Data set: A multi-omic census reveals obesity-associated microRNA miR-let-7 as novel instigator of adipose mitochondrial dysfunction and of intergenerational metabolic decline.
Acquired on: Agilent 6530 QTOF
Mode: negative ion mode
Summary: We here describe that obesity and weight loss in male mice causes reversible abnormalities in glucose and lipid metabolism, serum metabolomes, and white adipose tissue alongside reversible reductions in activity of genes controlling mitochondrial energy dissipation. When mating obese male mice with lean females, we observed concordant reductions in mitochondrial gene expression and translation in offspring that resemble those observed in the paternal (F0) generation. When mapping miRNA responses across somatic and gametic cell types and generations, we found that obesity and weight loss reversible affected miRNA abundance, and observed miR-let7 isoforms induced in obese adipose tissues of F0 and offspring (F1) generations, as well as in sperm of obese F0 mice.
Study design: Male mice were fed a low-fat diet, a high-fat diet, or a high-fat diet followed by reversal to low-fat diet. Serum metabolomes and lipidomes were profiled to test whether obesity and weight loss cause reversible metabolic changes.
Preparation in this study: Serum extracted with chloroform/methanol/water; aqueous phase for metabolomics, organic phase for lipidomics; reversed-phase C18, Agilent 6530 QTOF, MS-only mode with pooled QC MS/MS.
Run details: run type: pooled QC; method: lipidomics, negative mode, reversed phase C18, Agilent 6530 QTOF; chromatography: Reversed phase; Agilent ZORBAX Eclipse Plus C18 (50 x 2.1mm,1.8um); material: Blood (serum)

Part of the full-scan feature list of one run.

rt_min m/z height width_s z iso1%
3.98 165.040 2.4e3 6 - -
3.98 225.060 2.1e3 5 - -
3.98 793.167 1.3e3 5 1 59
3.98 456.999 1.2e3 5 - -
3.99 313.079 3.3e3 4 - -
3.99 545.014 3.3e3 80 - -
3.99 709.019 1.8e3 49 - -
3.99 335.034 1.3e3 22 - -
3.99 171.099 1.2e3 2 - -
4.00 158.937 1.2e3 5 - -
4.01 715.035 1.2e3 12 - -
4.02 815.551 1.3e3 6 1 60
4.03 285.182 1.1e3 6 - -
4.03 150.998 1.8e3 111 - -
4.03 901.545 1.7e3 8 1 60
4.03 217.122 1.7e3 12 - -
4.03 217.161 1.1e3 7 - -
4.04 655.422 1.9e3 5 - -
4.05 763.556 1.8e3 4 - -
4.05 300.011 1.2e3 15 - -
4.05 382.011 1.1e3 70 - -
4.06 761.553 1.8e3 6 - -
4.07 666.471 2.9e3 6 1 47
4.07 626.480 2.1e3 7 1 50
4.07 483.138 1.1e3 8 - -
4.08 421.155 3.2e3 83 - -
4.08 740.521 2.4e3 8 1 53
4.08 1079.521 1.2e3 5 - -
4.08 130.943 1.5e3 78 - -
4.08 209.004 1.4e3 75 - -
4.08 719.486 1.4e3 7 - -
4.08 379.278 1.2e3 7 - -
4.08 146.971 1.1e3 10 - -
4.09 154.998 1.3e3 12 - -
4.09 171.099 1.1e3 4 - -
4.10 1081.698 2.6e3 5 1 58
4.10 422.137 2.0e3 37 - -
4.10 997.525 1.6e3 3 1 61
4.10 789.526 1.2e3 7 - -
4.10 375.176 1.2e3 14 - -
